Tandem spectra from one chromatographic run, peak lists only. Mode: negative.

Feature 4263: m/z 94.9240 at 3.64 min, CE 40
56.9994  3, 78.9580  100, 79.9561  9, 94.9238  28

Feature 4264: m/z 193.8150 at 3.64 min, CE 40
158.8457  10, 160.8413  100, 193.8148  5

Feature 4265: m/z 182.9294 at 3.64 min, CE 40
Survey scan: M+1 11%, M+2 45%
54.9288  3, 61.9873  100, 136.8932  4, 146.9690  14, 182.9290  49

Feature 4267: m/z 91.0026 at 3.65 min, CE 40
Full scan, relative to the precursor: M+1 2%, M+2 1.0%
53.6263  100, 62.8337  76, 63.7342  97, 64.1037  88, 65.7713  89, 80.0626  94, 80.1458  91

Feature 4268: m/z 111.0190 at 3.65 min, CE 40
65.7072  14, 75.3701  14, 80.0633  14, 111.0191  100

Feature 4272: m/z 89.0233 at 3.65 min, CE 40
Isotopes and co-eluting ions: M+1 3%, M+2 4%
71.0127  3, 87.0073  3, 89.0233  100

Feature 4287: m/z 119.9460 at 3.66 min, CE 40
50.7073  10, 58.2210  9, 61.9873  100, 69.6294  9, 92.9585  67, 93.1132  10

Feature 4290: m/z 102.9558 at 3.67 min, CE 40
56.6125  74, 57.0336  68, 92.9588  100, 97.1875  67

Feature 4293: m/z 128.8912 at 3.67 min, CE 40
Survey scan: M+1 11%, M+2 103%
59.0392  3, 77.0700  3, 102.9873  11, 128.8914  100

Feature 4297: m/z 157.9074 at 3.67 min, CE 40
61.9872  17, 70.9978  11, 86.9927  18, 102.9875  31, 103.9886  2, 114.9876  18, 125.8719  6, 127.8694  3
130.9826  100, 131.9836  7, 157.9072  14

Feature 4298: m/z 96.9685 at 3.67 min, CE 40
52.6860  3, 78.9579  100, 79.9557  11

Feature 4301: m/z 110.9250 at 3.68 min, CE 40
68.9947  22, 110.9249  100

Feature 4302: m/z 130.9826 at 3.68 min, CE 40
102.9869  100, 103.9874  20, 104.9843  20, 115.9189  38, 119.0006  20

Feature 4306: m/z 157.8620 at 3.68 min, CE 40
61.9872  17, 70.9978  10, 86.9927  18, 100.9323  2, 102.9876  30, 103.9884  2, 114.9876  17, 122.8935  2
125.8721  7, 127.8690  3, 130.9826  100, 131.9832  7, 157.8620  11

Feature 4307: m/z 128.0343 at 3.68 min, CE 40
56.6050  14, 128.0334  100

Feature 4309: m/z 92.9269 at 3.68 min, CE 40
55.0472  8, 64.8095  8, 88.1892  8, 92.9269  100

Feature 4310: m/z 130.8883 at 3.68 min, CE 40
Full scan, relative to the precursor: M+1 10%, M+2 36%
102.9874  11, 130.8884  100

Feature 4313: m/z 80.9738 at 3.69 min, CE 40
54.9316  88, 59.4972  86, 73.1497  100

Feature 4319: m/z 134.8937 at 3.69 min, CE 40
92.0244  27, 99.9243  5, 134.8940  100

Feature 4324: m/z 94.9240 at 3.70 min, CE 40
78.9579  100, 79.9563  7, 94.9241  30

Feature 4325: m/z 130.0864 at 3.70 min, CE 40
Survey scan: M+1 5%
102.9870  24, 130.0863  100

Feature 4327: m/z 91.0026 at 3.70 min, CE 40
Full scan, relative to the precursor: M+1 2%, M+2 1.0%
55.1087  100, 71.8439  86

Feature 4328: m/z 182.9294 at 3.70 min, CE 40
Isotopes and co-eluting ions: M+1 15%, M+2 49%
61.9873  100, 146.9689  12, 148.9655  3, 182.9293  49

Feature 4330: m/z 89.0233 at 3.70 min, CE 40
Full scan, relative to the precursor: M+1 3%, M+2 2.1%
71.0129  3, 87.0078  2, 89.0233  100

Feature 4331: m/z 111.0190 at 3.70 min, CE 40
85.4668  18, 111.0193  100

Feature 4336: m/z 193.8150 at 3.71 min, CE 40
158.8458  9, 160.8413  100, 193.8147  4

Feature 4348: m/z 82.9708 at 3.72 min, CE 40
60.0106  100, 63.2919  99

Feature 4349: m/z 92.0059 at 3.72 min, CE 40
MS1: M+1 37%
80.1282  100

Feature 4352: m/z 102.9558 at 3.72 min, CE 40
62.4572  91, 66.1001  97, 80.1444  100, 92.9595  99

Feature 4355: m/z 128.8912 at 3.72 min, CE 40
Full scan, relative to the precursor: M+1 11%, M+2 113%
61.9875  4, 85.0651  3, 88.0390  4, 102.9873  11, 128.8913  100

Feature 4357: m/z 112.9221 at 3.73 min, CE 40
86.9932  20, 97.9310  29, 102.9870  30, 112.9218  100

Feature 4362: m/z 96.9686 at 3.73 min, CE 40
78.9580  100, 79.9559  13

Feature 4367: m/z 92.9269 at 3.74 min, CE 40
80.0908  8, 92.9270  100

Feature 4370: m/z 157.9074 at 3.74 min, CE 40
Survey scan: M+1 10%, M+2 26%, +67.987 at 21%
61.9872  21, 70.9978  11, 86.9929  16, 102.9876  31, 114.9877  19, 122.8926  2, 125.8718  6, 127.8694  3
130.9827  100, 131.9840  7, 157.9070  15

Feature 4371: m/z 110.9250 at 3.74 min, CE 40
73.6574  14, 75.6300  15, 104.9433  15, 110.9251  100

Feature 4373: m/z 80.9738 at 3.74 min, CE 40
80.9157  100

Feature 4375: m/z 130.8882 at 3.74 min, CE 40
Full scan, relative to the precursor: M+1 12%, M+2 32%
74.0679  3, 85.0647  3, 102.9873  12, 130.8882  100

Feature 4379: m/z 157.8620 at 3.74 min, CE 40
61.9873  19, 70.9977  11, 86.9927  21, 102.9876  30, 114.9877  20, 125.8722  7, 127.8696  3, 130.9827  100
131.9835  6, 157.8624  11

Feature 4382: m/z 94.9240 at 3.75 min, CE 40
78.9579  100, 79.9563  13, 94.9240  31

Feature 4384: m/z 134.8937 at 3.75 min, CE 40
92.0242  34, 99.9245  5, 134.8940  100

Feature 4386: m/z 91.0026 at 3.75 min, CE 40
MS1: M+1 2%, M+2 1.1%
80.1389  100

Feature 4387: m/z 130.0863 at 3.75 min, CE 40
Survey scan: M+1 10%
85.0648  8, 102.9874  30, 130.0863  100

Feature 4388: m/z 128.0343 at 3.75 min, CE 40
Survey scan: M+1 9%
63.4386  14, 64.7745  15, 128.0345  100

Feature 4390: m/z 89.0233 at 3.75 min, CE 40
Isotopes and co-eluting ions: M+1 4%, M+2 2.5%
65.9354  1, 71.0126  3, 87.0070  1, 89.0233  100

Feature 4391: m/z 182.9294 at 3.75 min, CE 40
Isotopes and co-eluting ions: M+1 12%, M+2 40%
61.9872  100, 68.8892  2, 80.0748  2, 94.9161  4, 146.9697  10, 182.9291  49

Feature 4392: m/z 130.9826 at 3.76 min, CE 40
80.1119  23, 102.9875  100, 115.9198  41

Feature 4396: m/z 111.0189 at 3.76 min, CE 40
70.5041  14, 87.8438  13, 111.0191  100

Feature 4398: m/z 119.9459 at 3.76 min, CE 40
60.0719  8, 61.9873  100, 76.9637  10, 92.9589  56

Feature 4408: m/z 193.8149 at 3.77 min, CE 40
158.8457  11, 160.8412  100, 193.8148  5

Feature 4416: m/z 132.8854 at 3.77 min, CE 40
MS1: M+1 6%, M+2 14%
52.8979  8, 92.0245  52, 96.9676  9, 132.8852  100

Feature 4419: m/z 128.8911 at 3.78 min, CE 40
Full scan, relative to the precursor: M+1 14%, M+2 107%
61.9872  3, 69.0232  3, 102.9874  8, 128.8911  100

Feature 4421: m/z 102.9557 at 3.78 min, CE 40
60.0299  68, 74.9927  100

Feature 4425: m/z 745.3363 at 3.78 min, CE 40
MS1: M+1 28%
71.0131  13, 132.0302  14, 137.0711  13, 172.1077  16, 216.2737  13, 303.0554  11, 303.1249  16, 466.9489  11
499.8692  12, 630.3063  29, 745.3438  100

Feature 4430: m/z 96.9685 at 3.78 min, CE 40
78.9579  100, 79.9558  9

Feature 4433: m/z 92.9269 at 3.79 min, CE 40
81.1585  7, 92.9268  100

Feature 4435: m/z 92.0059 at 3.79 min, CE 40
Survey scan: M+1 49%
84.8804  100

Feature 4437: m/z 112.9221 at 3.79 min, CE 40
68.9947  19, 102.9873  23, 112.9215  100

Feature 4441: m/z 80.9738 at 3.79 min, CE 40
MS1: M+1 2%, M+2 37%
68.9991  100, 75.0754  75, 78.9601  82

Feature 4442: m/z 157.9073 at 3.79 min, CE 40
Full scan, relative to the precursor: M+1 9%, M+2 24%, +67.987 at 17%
61.9873  21, 70.9978  10, 86.9927  18, 102.9876  30, 114.9876  17, 115.9194  2, 125.8718  7, 127.8690  3
130.9826  100, 131.9837  7, 157.9070  15

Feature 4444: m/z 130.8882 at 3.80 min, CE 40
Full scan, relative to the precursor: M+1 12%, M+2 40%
102.9877  13, 130.8882  100

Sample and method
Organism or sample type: Homo sapiens
MS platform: Thermo Q Exactive HF-X Orbitrap
Preparation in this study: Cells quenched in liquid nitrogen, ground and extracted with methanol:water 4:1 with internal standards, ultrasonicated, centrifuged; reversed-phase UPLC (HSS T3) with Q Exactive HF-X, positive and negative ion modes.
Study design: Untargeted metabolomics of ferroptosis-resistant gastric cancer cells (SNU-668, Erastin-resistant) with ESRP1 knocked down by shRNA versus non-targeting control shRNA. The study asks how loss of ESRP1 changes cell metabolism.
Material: gastric cancer cells
Genotype: ESRP1 knockdown (shRNA)
Method: negative ion mode
Strain: SNU-668 Erastin-resistant
Project: Metabolomic Profiling of Gastric Cancer Post-ESRP1 Gene Knockout
Accession: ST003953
